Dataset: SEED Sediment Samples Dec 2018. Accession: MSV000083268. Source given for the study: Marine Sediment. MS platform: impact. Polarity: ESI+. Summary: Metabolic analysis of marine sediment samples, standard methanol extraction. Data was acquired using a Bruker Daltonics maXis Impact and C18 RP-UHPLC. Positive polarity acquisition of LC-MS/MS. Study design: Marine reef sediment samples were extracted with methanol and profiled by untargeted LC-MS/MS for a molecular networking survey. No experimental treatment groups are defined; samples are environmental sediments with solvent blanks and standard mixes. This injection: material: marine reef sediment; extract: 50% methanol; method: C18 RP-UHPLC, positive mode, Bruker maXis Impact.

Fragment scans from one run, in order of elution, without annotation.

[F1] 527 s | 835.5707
**dominant** 835.570
**trace** 90.976; 158.962; 226.950; 294.938; 362.921; 430.910; 833.558; 834.054

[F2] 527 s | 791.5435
**dominant** 791.544
**minor** 789.529
**trace** 226.950

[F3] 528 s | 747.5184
**dominant** 747.518
**trace** 200.952

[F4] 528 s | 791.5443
**dominant** 791.544
**major** 789.529
**trace** 158.963; 200.949; 226.950; 320.865; 768.814; 769.146

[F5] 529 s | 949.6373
**dominant** 949.635
**minor** 226.948
**trace** 90.976; 140.068; 158.963; 200.951; 336.926; 404.911; 472.905; 540.882; 608.874; 747.516; 947.626

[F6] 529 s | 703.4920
**dominant** 703.492
**trace** 226.951; 419.220

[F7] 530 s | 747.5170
**dominant** 745.501; 747.518
**minor** 200.953; 226.950
**trace** 158.967; 218.922; 307.258; 336.925; 404.913; 724.784; 725.118; 744.978

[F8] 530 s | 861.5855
**dominant** 861.584
**trace** 226.949

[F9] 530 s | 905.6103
**dominant** 905.610
**major** 226.948
**minor** 158.964; 216.919; 362.922; 430.912; 881.874; 882.203
**trace** 140.069

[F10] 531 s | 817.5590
**dominant** 817.558
**trace** 158.962; 226.950

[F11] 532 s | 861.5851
**dominant** 861.582
**major** 226.949
**minor** 158.963; 200.952; 320.865; 592.800; 837.851
**trace** 326.897; 404.907; 456.834; 837.514

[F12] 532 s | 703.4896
**dominant** 701.475
**major** 226.950; 703.485
**minor** 158.963; 362.851; 643.998; 680.749; 700.413
**trace** 294.865; 329.240; 362.922; 656.407
